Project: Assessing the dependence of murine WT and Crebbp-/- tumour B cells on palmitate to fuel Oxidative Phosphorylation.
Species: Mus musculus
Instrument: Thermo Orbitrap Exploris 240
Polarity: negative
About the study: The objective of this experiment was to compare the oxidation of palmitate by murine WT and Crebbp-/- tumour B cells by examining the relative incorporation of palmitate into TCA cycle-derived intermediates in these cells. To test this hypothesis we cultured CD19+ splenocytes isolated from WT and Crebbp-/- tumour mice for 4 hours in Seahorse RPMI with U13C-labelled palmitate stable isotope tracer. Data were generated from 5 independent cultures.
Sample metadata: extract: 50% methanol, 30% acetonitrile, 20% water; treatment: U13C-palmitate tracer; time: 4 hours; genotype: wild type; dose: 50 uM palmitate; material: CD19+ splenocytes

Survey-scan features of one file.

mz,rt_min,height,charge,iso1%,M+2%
203.082,9.23,3.2e5,-,-,-
176.940,9.23,2.3e5,-,-,-
96.957,9.23,1.7e5,-,-,-
792.323,9.23,1.1e5,-,-,-
226.929,9.23,8.4e4,-,-,-
495.867,9.23,8.3e4,-,-,-
280.848,9.23,6.4e4,-,-,-
286.011,9.23,4.3e4,-,-,-
336.884,9.23,4.2e4,-,-,-
134.943,9.23,3.4e4,-,-,-
196.951,9.25,6.6e5,-,-,-
91.022,9.25,4.9e5,-,-,-
316.869,9.25,2.2e5,-,-,-
732.722,9.25,1.5e5,-,-,-
286.990,9.25,1.3e5,-,-,-
793.799,9.25,1.2e5,-,-,-
293.928,9.25,1.1e5,-,-,-
165.058,9.25,1.1e5,-,-,-
612.797,9.25,7.9e4,-,-,-
790.375,9.25,7.9e4,-,-,-
96.977,9.25,5.8e4,-,-,-
96.963,9.25,5.7e4,-,-,-
235.170,9.25,4.1e4,-,-,-
112.015,9.25,3.8e4,-,-,-
96.972,9.26,4.4e5,-,-,-
96.973,9.26,1.7e5,-,-,-
708.776,9.26,1.2e5,-,-,-
72.009,9.26,7.0e4,-,-,-
202.932,9.26,5.7e4,-,-,-
784.812,9.26,5.7e4,-,-,-
741.386,9.26,4.8e4,-,-,-
217.066,9.26,4.7e4,-,-,-
129.092,9.26,4.0e4,-,-,-
169.087,9.26,3.4e4,-,-,-
135.021,9.28,5.4e5,-,-,-
136.024,9.28,5.1e5,-,-,-
96.972,9.28,3.4e5,-,-,-
415.845,9.28,1.2e5,-,-,-
282.995,9.28,5.0e4,-,-,-
719.767,9.28,5.0e4,-,-,-
414.839,9.28,3.8e4,-,-,-
89.024,9.30,4.6e5,-,-,-
806.754,9.30,2.3e5,-,-,-
804.791,9.30,1.9e5,-,-,-
96.982,9.30,1.1e5,-,-,-
416.850,9.30,8.4e4,-,-,-
538.819,9.30,5.1e4,-,-,-
154.051,9.30,4.3e4,-,-,-
292.915,9.31,1.2e5,-,-,-
854.760,9.31,5.7e4,-,-,-
307.007,9.31,4.7e4,-,-,-
232.998,9.31,4.1e4,-,-,-
115.004,9.33,4.1e5,-,-,-
96.960,9.33,2.1e5,-,-,-
116.007,9.33,1.0e5,-,-,-
117.010,9.33,1.0e5,-,-,-
805.772,9.33,8.4e4,-,-,-
755.801,9.33,7.3e4,-,-,-
234.001,9.33,4.1e4,-,-,-
231.995,9.33,4.0e4,-,-,-
636.796,9.33,3.8e4,-,-,-
169.060,9.33,3.6e4,-,-,-
137.028,9.34,3.1e5,-,-,-
624.800,9.34,1.9e5,-,-,-
514.819,9.34,1.3e5,-,-,-
230.991,9.34,8.0e4,-,-,-
817.744,9.34,6.0e4,-,-,-
535.787,9.34,4.6e4,-,-,-
227.092,9.34,3.6e4,-,-,-
734.773,9.34,3.5e4,-,-,-
652.756,9.36,2.2e5,-,-,-
750.733,9.36,8.3e4,-,-,-
657.824,9.36,5.2e4,-,-,-
118.014,9.36,4.9e4,-,-,-
820.756,9.36,4.8e4,-,-,-
608.836,9.37,5.4e5,-,-,-
115.004,9.37,4.9e5,-,-,-
91.022,9.37,4.7e5,-,-,-
445.053,9.37,2.5e5,1,18,-
172.958,9.37,1.2e5,-,-,-
428.856,9.37,1.1e5,-,-,-
767.774,9.37,7.6e4,-,-,-
414.886,9.37,6.9e4,-,-,-
166.016,9.37,4.1e4,-,-,-
124.122,9.37,4.0e4,-,-,-
601.988,9.39,3.9e5,1,11,-
706.813,9.39,3.0e5,-,-,-
629.135,9.39,9.2e4,-,-,-
816.763,9.39,4.9e4,-,-,-
821.887,9.39,4.2e4,-,-,-
579.803,9.39,4.0e4,-,-,-
163.015,9.39,4.0e4,-,-,-
699.965,9.40,1.2e5,-,-,-
756.783,9.40,8.0e4,-,-,-
723.911,9.40,7.3e4,-,-,-
437.177,9.40,5.6e4,-,-,-
512.863,9.40,4.8e4,-,-,-
866.733,9.40,4.3e4,-,-,-
749.855,9.40,3.7e4,-,-,-
625.934,9.40,3.6e4,-,-,-
829.717,9.40,3.6e4,-,-,-
797.942,9.42,8.3e4,-,-,-
722.778,9.42,7.8e4,-,-,-
526.834,9.42,5.4e4,-,-,-
201.123,9.42,3.7e4,-,-,-
135.030,9.44,5.7e5,-,-,-
73.030,9.44,5.1e5,-,-,-
510.847,9.44,1.2e5,-,-,-
165.058,9.44,1.1e5,-,-,-
779.747,9.44,7.1e4,-,-,-
826.773,9.44,5.4e4,-,-,-
668.815,9.44,4.5e4,-,-,-
628.792,9.44,4.4e4,-,-,-
211.010,9.44,4.4e4,-,-,-
495.867,9.44,4.2e4,-,-,-
182.997,9.44,3.6e4,-,-,-
778.765,9.44,3.6e4,-,-,-
158.046,9.44,3.5e4,-,-,-
89.024,9.45,4.8e5,-,-,-
504.011,9.45,4.6e5,-,-,-
526.823,9.45,1.4e5,-,-,-
126.020,9.45,4.5e4,-,-,-
168.991,9.45,4.1e4,-,-,-
194.956,9.45,3.9e4,-,-,-
775.759,9.45,3.9e4,-,-,-
555.865,9.45,3.6e4,-,-,-
107.050,9.45,3.6e4,-,-,-
534.805,9.47,3.4e5,-,-,-
632.782,9.47,3.2e5,-,-,-
730.759,9.47,1.7e5,-,-,-
194.953,9.47,1.1e5,-,-,-
718.786,9.47,9.3e4,-,-,-
669.797,9.47,6.7e4,-,-,-
681.770,9.47,6.3e4,-,-,-
259.022,9.47,5.5e4,-,-,-
768.756,9.47,5.4e4,-,-,-
288.997,9.47,4.9e4,-,-,-
717.803,9.47,4.3e4,-,-,-
312.977,9.47,4.1e4,-,-,-
726.770,9.47,3.5e4,-,-,-
207.015,9.48,6.8e5,1,6,-
458.853,9.48,1.1e5,-,-,-
296.895,9.48,4.9e4,-,-,-
402.968,9.48,4.4e4,-,-,-
74.025,9.50,1.9e5,-,-,-
630.818,9.50,1.8e5,-,-,-
828.736,9.50,1.2e5,-,-,-
236.984,9.50,8.7e4,-,-,-
666.757,9.50,5.4e4,-,-,-
677.781,9.50,4.5e4,-,-,-
226.007,9.50,3.8e4,-,-,-
728.796,9.51,1.2e5,-,-,-
304.992,9.51,1.2e5,-,-,-
126.056,9.51,5.0e4,-,-,-
729.777,9.51,4.3e4,-,-,-
103.040,9.51,3.7e4,-,-,-
535.037,9.51,3.4e4,-,-,-
432.856,9.53,3.1e5,-,-,-
152.986,9.53,9.1e4,-,-,-
436.828,9.53,8.8e4,-,-,-
620.809,9.53,6.0e4,-,-,-
426.914,9.53,4.7e4,-,-,-
505.015,9.53,4.6e4,-,-,-
598.786,9.53,4.4e4,-,-,-
583.793,9.54,4.9e4,-,-,-
304.982,9.54,4.4e4,-,-,-
842.737,9.54,4.2e4,-,-,-
195.997,9.54,3.3e4,-,-,-
194.901,9.56,5.0e5,-,-,-
274.872,9.56,2.5e5,-,-,-
198.893,9.56,2.5e5,-,-,-
354.838,9.56,2.1e5,-,-,-
721.948,9.56,1.1e5,-,-,-
330.879,9.56,7.3e4,-,-,-
185.112,9.56,4.7e4,-,-,-
165.021,9.56,4.3e4,-,-,-
530.815,9.56,4.1e4,-,-,-
297.244,9.56,4.0e4,-,-,-
572.790,9.58,1.2e5,-,-,-
582.811,9.58,4.1e4,-,-,-
316.910,9.58,3.9e4,-,-,-
761.002,9.58,3.6e4,-,-,-
843.869,9.58,3.5e4,-,-,-
91.022,9.59,4.8e5,-,-,-
409.145,9.59,8.4e4,-,-,-
335.879,9.59,8.2e4,-,-,-
752.741,9.59,5.7e4,-,-,-
663.025,9.59,5.6e4,-,-,-
282.020,9.59,5.0e4,-,-,-
850.717,9.59,4.5e4,-,-,-
744.760,9.59,4.3e4,-,-,-
782.984,9.59,3.9e4,-,-,-
73.030,9.61,5.0e5,-,-,-
428.847,9.61,1.3e5,-,-,-
819.925,9.61,7.7e4,-,-,-
518.820,9.61,6.0e4,-,-,-
481.050,9.61,5.7e4,-,-,-
265.148,9.61,4.9e4,-,-,-
176.944,9.62,3.7e4,-,-,-
129.092,9.62,3.5e4,-,-,-
178.884,9.64,5.7e5,-,-,-
274.872,9.64,5.0e5,-,-,-
194.906,9.64,4.3e5,-,-,-
194.900,9.64,4.1e5,-,-,-
354.838,9.64,3.0e5,-,-,-
412.870,9.64,1.2e5,-,-,-
116.929,9.64,1.1e5,-,-,-
96.971,9.65,2.4e5,-,-,-
474.813,9.67,1.5e5,-,-,-
454.838,9.68,2.2e5,-,-,-
165.058,9.68,8.3e4,-,-,-
194.952,9.68,5.8e4,-,-,-
548.805,9.68,5.8e4,-,-,-
178.884,9.70,3.4e5,-,-,-
194.901,9.70,2.4e5,-,-,-
643.944,9.70,4.6e4,-,-,-
194.942,9.71,6.1e4,-,-,-
140.035,9.71,4.5e4,-,-,-
414.858,9.71,3.7e4,-,-,-
73.030,9.73,4.9e5,-,-,-
532.841,9.73,2.4e5,-,-,-
362.051,9.73,1.8e5,-,-,-
200.986,9.73,1.2e5,-,-,-
646.782,9.73,6.3e4,-,-,-
378.886,9.73,5.5e4,-,-,-
460.028,9.73,5.0e4,-,-,-
631.800,9.73,4.5e4,-,-,-
198.918,9.75,2.9e5,-,-,-
500.972,9.75,2.3e5,-,-,-
434.864,9.75,2.1e5,-,-,-
623.970,9.75,1.4e5,-,-,-
492.823,9.75,5.2e4,-,-,-
545.968,9.75,4.6e4,-,-,-
466.001,9.75,4.1e4,-,-,-
598.949,9.75,3.9e4,-,-,-
502.978,9.75,3.9e4,-,-,-
314.893,9.76,7.1e4,-,-,-
395.846,9.76,3.8e4,-,-,-
654.764,9.78,5.4e4,-,-,-
652.801,9.78,4.8e4,-,-,-
743.930,9.78,4.1e4,-,-,-
174.947,9.79,5.8e5,-,-,-
406.034,9.79,3.0e5,-,-,-
450.829,9.79,6.5e4,-,-,-
280.910,9.79,5.0e4,-,-,-
204.051,9.79,3.7e4,-,-,-
116.929,9.81,1.5e5,-,-,-
525.993,9.81,1.5e5,-,-,-
259.022,9.81,1.2e5,-,-,-
165.058,9.81,8.5e4,-,-,-
423.161,9.81,6.5e4,-,-,-
532.829,9.81,5.2e4,-,-,-
198.992,9.81,4.6e4,-,-,-
501.975,9.81,3.6e4,-,-,-
356.999,9.82,9.6e4,-,-,-
256.910,9.82,8.3e4,-,-,-
232.902,9.82,5.6e4,-,-,-
297.153,9.82,3.5e4,-,-,-
236.903,9.84,5.5e5,-,-,-
352.890,9.84,2.2e5,-,-,-
568.780,9.84,4.0e4,-,-,-
194.906,9.87,6.5e5,-,-,-
274.872,9.87,4.6e5,-,-,-
197.895,9.87,3.4e5,1,13,-
184.986,9.87,2.7e5,-,-,-
178.884,9.87,2.0e5,-,-,-
354.838,9.87,2.0e5,-,-,-
194.901,9.87,1.8e5,-,-,-
116.929,9.87,1.7e5,-,-,-
272.883,9.87,1.4e5,-,-,-
330.870,9.87,1.4e5,-,-,-
195.906,9.87,9.6e4,-,-,-
256.917,9.87,5.0e4,-,-,-
214.883,9.87,4.3e4,-,-,-
412.857,9.87,3.9e4,-,-,-
237.902,9.87,3.7e4,-,-,-
282.963,9.87,3.6e4,-,-,-
356.861,9.89,1.6e5,-,-,-
216.916,9.89,5.2e4,-,-,-
332.891,9.90,8.2e4,-,-,-
574.798,9.90,6.6e4,-,-,-
96.972,9.90,6.6e4,-,-,-
745.892,9.90,4.7e4,-,-,-
645.953,9.90,4.2e4,-,-,-
438.853,9.90,3.6e4,-,-,-
194.952,9.90,3.5e4,-,-,-
301.023,9.90,3.4e4,-,-,-
314.880,9.92,5.6e5,-,-,-
336.888,9.92,2.1e5,-,-,-
296.869,9.92,8.7e4,-,-,-
315.880,9.92,6.2e4,-,-,-
456.846,9.92,6.0e4,-,-,-
272.924,9.92,5.7e4,-,-,-
594.771,9.92,3.4e4,-,-,-
308.057,9.93,7.4e5,-,-,-
394.846,9.93,3.5e5,-,-,-
255.913,9.93,1.2e5,-,-,-
392.857,9.93,6.4e4,-,-,-
410.868,9.93,3.9e4,-,-,-
665.927,9.93,3.4e4,-,-,-
165.058,9.95,9.6e4,-,-,-
554.823,9.95,6.5e4,-,-,-
316.877,9.95,4.1e4,-,-,-
506.992,9.96,8.3e4,-,-,-
374.847,9.96,7.0e4,-,-,-
118.999,9.96,4.2e4,-,-,-
358.887,9.99,5.3e4,-,-,-
220.900,9.99,4.0e4,-,-,-
476.820,10.01,6.5e4,-,-,-
505.988,10.03,6.8e5,-,-,-
603.966,10.03,8.7e4,-,-,-
334.870,10.03,4.8e4,-,-,-
118.952,10.04,1.7e5,-,-,-
527.958,10.04,7.7e4,-,-,-
116.929,10.06,7.3e5,-,-,-
272.883,10.06,5.1e5,-,-,-
197.895,10.06,4.5e5,-,-,-
195.906,10.06,3.3e5,-,-,-
178.884,10.06,2.4e5,-,-,-
352.850,10.06,2.2e5,-,-,-
354.839,10.06,1.9e5,-,-,-
275.872,10.06,1.8e5,-,-,-
98.967,10.06,1.5e5,-,-,-
198.893,10.06,1.3e5,-,-,-
118.918,10.06,4.8e4,-,-,-
310.053,10.06,3.8e4,-,-,-
314.896,10.07,1.1e5,-,-,-
314.871,10.07,6.2e4,-,-,-
723.925,10.07,3.6e4,-,-,-
387.035,10.09,6.7e5,1,11,4
289.068,10.09,5.9e5,1,10,-
254.904,10.09,4.8e5,-,-,-
387.044,10.09,2.7e5,1,12,-
271.057,10.09,1.6e5,-,-,-
196.923,10.09,1.2e5,-,-,-
196.933,10.09,7.1e4,-,-,-
402.011,10.09,6.7e4,-,-,-
447.011,10.09,4.3e4,-,-,-
200.943,10.09,3.7e4,-,-,-
168.981,10.10,8.6e4,-,-,-
292.914,10.10,5.0e4,-,-,-
180.981,10.10,4.7e4,-,-,-
276.895,10.12,8.9e4,-,-,-
232.893,10.14,9.6e4,-,-,-
314.896,10.14,6.9e4,-,-,-
316.877,10.14,3.4e4,-,-,-
236.023,10.15,1.4e5,-,-,-
96.959,10.17,1.1e5,-,-,-
314.961,10.18,4.6e4,-,-,-
567.950,10.18,3.8e4,-,-,-
96.972,10.20,3.9e4,-,-,-
516.813,10.20,3.4e4,-,-,-
88.988,10.21,3.3e5,-,-,-
611.145,10.21,1.4e5,1,25,-
228.921,10.21,8.7e4,-,-,-
294.906,10.21,5.7e4,-,-,-
312.891,10.23,1.5e5,1,18,-
186.965,10.23,4.2e4,-,-,-
588.075,10.23,4.0e4,-,-,-
428.016,10.24,1.6e5,-,-,-
348.912,10.24,5.0e4,-,-,-
408.879,10.26,4.0e4,-,-,-
238.910,10.28,1.7e5,-,-,-
547.975,10.28,5.7e4,-,-,-
625.949,10.28,5.3e4,-,-,-
138.971,10.29,2.6e5,-,-,-
166.975,10.29,1.7e5,-,-,-
244.952,10.31,7.4e4,-,-,-
79.957,10.31,3.6e4,-,-,-
264.942,10.32,2.2e5,-,-,-
176.927,10.32,3.6e4,-,-,-
332.881,10.34,8.7e4,-,-,-
256.900,10.34,4.0e4,-,-,-
330.861,10.34,3.9e4,-,-,-
247.057,10.34,3.6e4,-,-,-
253.914,10.34,3.6e4,-,-,-
348.903,10.35,3.3e5,1,19,-
252.915,10.35,3.2e5,-,-,-
98.956,10.35,2.7e5,-,-,-
196.923,10.35,2.0e5,-,-,-
236.893,10.35,9.1e4,-,-,-
330.892,10.35,8.6e4,-,-,-
175.937,10.35,7.3e4,-,-,-
97.960,10.35,5.5e4,-,-,-
525.983,10.35,5.0e4,-,-,-
232.884,10.35,4.4e4,-,-,-
428.838,10.35,3.4e4,-,-,-
270.925,10.37,3.7e5,-,-,-
216.919,10.37,2.9e5,-,-,-
272.914,10.37,2.2e5,-,-,-
308.049,10.37,2.0e5,-,-,-
314.896,10.37,1.7e5,-,-,-
216.909,10.37,1.3e5,-,-,-
350.892,10.37,9.7e4,-,-,-
336.878,10.37,8.4e4,-,-,-
434.853,10.37,6.8e4,-,-,-
238.901,10.37,6.5e4,-,-,-
428.006,10.37,5.6e4,-,-,-
118.942,10.37,5.3e4,-,-,-
406.025,10.37,5.1e4,-,-,-
